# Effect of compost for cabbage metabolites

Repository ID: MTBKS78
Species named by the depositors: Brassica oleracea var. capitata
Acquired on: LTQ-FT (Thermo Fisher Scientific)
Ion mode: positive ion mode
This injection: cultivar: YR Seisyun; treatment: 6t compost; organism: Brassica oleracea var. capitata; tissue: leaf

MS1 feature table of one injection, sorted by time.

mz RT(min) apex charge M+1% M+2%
935.650 54.94 1.6e4 - - -
117.589 54.94 1.6e4 - - -
939.604 54.94 9.3e3 - - -
494.120 54.94 7.7e3 - - -
864.655 54.97 2.1e4 - - -
1382.396 54.97 8.7e3 - - -
1118.653 55.00 7.3e3 - - -
189.018 55.06 4.4e4 - - -
469.354 55.06 2.8e4 - - -
235.174 55.06 2.0e4 - - -
376.020 55.06 1.8e4 - - -
540.956 55.09 4.5e4 - - -
188.017 55.09 4.1e4 - - -
405.210 55.09 3.8e4 2 44 -
189.018 55.09 3.7e4 - - -
188.016 55.09 3.6e4 - - -
304.646 55.09 3.4e4 - - -
304.636 55.09 3.4e4 - - -
556.608 55.09 3.2e4 - - -
640.287 55.09 2.8e4 1 56 -
811.902 55.09 2.7e4 - - -
843.456 55.09 2.5e4 - - -
304.643 55.09 2.5e4 - - -
657.266 55.09 2.5e4 - - -
189.016 55.09 2.3e4 - - -
188.021 55.09 2.2e4 - - -
359.750 55.09 2.1e4 - - -
541.949 55.09 2.0e4 - - -
470.357 55.09 1.8e4 - - -
811.877 55.09 1.8e4 - - -
117.590 55.09 1.6e4 - - -
550.852 55.09 1.4e4 - - -
117.591 55.09 1.1e4 - - -
405.460 55.11 2.6e4 - - -
117.590 55.11 1.7e4 - - -
405.451 55.11 1.7e4 - - -
378.017 55.11 1.5e4 - - -
304.629 55.11 1.5e4 - - -
376.052 55.11 1.3e4 - - -
405.196 55.14 3.8e4 2 41 -
1080.221 55.14 2.4e4 3 161 -
570.325 55.14 2.4e4 - - -
189.015 55.14 1.8e4 - - -
236.180 55.14 1.5e4 - - -
546.613 55.14 1.3e4 - - -
307.989 55.14 1.3e4 - - -
551.330 55.14 1.3e4 - - -
203.096 55.14 1.2e4 - - -
270.303 55.14 1.0e4 - - -
405.185 55.14 1.0e4 - - -
223.531 55.14 9.0e3 - - -
381.028 55.14 8.8e3 - - -
609.325 55.14 8.7e3 - - -
304.634 55.17 4.8e4 - - -
377.037 55.17 3.3e4 - - -
834.911 55.17 2.5e4 - - -
405.201 55.17 2.2e4 2 68 -
1495.773 55.17 2.0e4 - - -
818.370 55.17 1.4e4 2 74 -
642.275 55.17 1.4e4 - - -
1115.481 55.17 9.4e3 - - -
625.255 55.17 8.1e3 - - -
811.342 55.19 1.9e4 - - -
1361.712 55.19 9.7e3 - - -
818.398 55.22 2.1e4 - - -
1123.051 55.22 9.8e3 - - -
154.996 55.22 8.9e3 - - -
1102.615 55.24 1.7e4 - - -
153.998 55.24 1.4e4 - - -
154.001 55.27 3.5e4 - - -
265.954 55.27 3.4e4 - - -
534.937 55.27 2.4e4 - - -
309.986 55.27 1.8e4 - - -
154.999 55.27 1.6e4 - - -
810.979 55.27 1.4e4 - - -
405.205 55.27 1.2e4 - - -
267.951 55.32 4.1e4 - - -
306.980 55.32 8.6e3 - - -
1369.261 55.34 1.3e4 - - -
267.951 55.42 3.4e4 - - -
223.527 55.47 7.4e3 - - -
311.988 55.49 1.8e4 - - -
153.998 55.49 1.6e4 - - -
818.396 55.49 1.2e4 1 79 -
154.997 55.49 1.2e4 - - -
1114.523 55.49 9.8e3 1 56 -
265.949 55.49 9.0e3 - - -
236.186 55.49 7.8e3 - - -
269.948 55.52 1.8e4 - - -
304.645 55.52 1.8e4 - - -
308.998 55.52 1.3e4 - - -
405.455 55.52 9.6e3 - - -
304.643 55.54 4.7e4 - - -
310.002 55.54 3.6e4 - - -
312.000 55.54 1.3e4 - - -
405.464 55.54 1.0e4 - - -
154.001 55.62 2.1e4 - - -
307.989 55.62 2.0e4 - - -
377.042 55.62 1.8e4 - - -
1124.652 55.62 1.5e4 - - -
154.999 55.62 1.4e4 - - -
812.922 55.62 1.0e4 - - -
535.272 55.62 1.0e4 - - -
609.220 55.62 1.0e4 - - -
640.288 55.62 1.0e4 - - -
810.303 55.62 8.6e3 - - -
155.000 55.62 7.5e3 - - -
810.841 55.64 3.2e4 - - -
405.461 55.64 1.9e4 - - -
405.712 55.64 7.4e3 - - -
380.032 55.74 3.4e4 - - -
1101.632 55.74 3.0e4 1 49 14
541.282 55.74 2.6e4 - - -
551.853 55.74 2.5e4 - - -
377.041 55.74 2.2e4 - - -
307.989 55.74 2.1e4 - - -
154.001 55.74 1.9e4 - - -
562.345 55.74 1.1e4 - - -
1102.771 55.74 8.1e3 - - -
545.945 55.74 7.9e3 - - -
1217.518 55.74 7.3e3 - - -
304.646 55.77 1.6e4 - - -
570.325 55.77 1.6e4 2 66 -
642.275 55.77 8.0e3 - - -
203.096 55.77 7.6e3 - - -
1335.874 55.79 8.8e3 - - -
223.528 55.79 8.0e3 - - -
312.001 55.79 7.8e3 - - -
154.001 55.82 8.2e3 - - -
818.898 55.87 1.6e4 - - -
1080.221 55.87 1.5e4 - - -
154.000 55.90 1.1e4 - - -
1101.619 55.97 2.7e4 1 53 -
269.948 55.97 2.1e4 - - -
153.998 55.97 1.8e4 - - -
818.397 55.97 1.4e4 - - -
154.997 55.97 1.3e4 - - -
223.529 55.97 1.3e4 - - -
829.390 55.97 1.3e4 - - -
405.698 55.97 1.2e4 - - -
1126.048 55.97 1.2e4 - - -
550.828 55.97 1.1e4 - - -
541.616 55.97 1.0e4 - - -
265.948 55.97 1.0e4 - - -
818.868 55.97 1.0e4 - - -
535.271 55.97 9.1e3 - - -
265.956 55.97 8.6e3 - - -
267.946 55.97 7.3e3 - - -
376.033 56.00 1.1e4 - - -
810.340 56.05 4.5e4 2 84 -
235.183 56.05 3.7e4 - - -
312.998 56.05 3.5e4 - - -
541.281 56.05 2.5e4 - - -
1101.633 56.05 2.3e4 - - -
534.937 56.05 1.8e4 - - -
309.986 56.05 1.6e4 - - -
154.999 56.05 1.4e4 - - -
305.143 56.05 1.2e4 - - -
405.218 56.05 9.6e3 - - -
810.304 56.05 8.6e3 - - -
819.919 56.05 7.5e3 - - -
154.000 56.07 1.4e4 - - -
313.992 56.07 1.1e4 - - -
380.032 56.12 2.1e4 - - -
1101.616 56.12 1.6e4 - - -
570.827 56.12 1.4e4 - - -
203.095 56.12 8.9e3 - - -
1141.661 56.12 7.5e3 - - -
309.005 56.28 4.5e4 - - -
265.954 56.28 3.1e4 1 10 -
311.992 56.30 2.0e4 - - -
269.948 56.30 1.2e4 - - -
541.281 56.30 1.2e4 - - -
405.460 56.30 9.9e3 - - -
405.698 56.30 9.7e3 - - -
812.920 56.30 7.6e3 - - -
304.642 56.38 3.9e4 - - -
312.998 56.38 2.6e4 - - -
405.461 56.38 1.6e4 - - -
307.989 56.38 1.4e4 - - -
154.000 56.38 1.3e4 - - -
309.986 56.38 1.0e4 - - -
551.853 56.38 7.9e3 - - -
154.998 56.38 7.8e3 - - -
810.827 56.38 7.5e3 - - -
377.041 56.48 1.0e4 - - -
541.280 56.51 9.9e3 - - -
153.998 56.51 9.3e3 - - -
267.951 56.58 4.0e4 - - -
307.989 56.61 1.3e4 - - -
154.001 56.61 1.2e4 - - -
609.230 56.61 1.0e4 - - -
570.325 56.61 9.0e3 - - -
380.032 56.64 2.7e4 - - -
1101.633 56.64 2.0e4 - - -
818.396 56.64 1.3e4 - - -
551.854 56.64 1.1e4 - - -
153.998 56.64 1.0e4 - - -
405.698 56.64 9.1e3 - - -
535.271 56.64 7.6e3 - - -
829.390 56.64 7.5e3 - - -
540.612 56.81 4.5e4 - - -
609.324 56.81 7.4e3 - - -
154.001 56.94 2.1e4 - - -
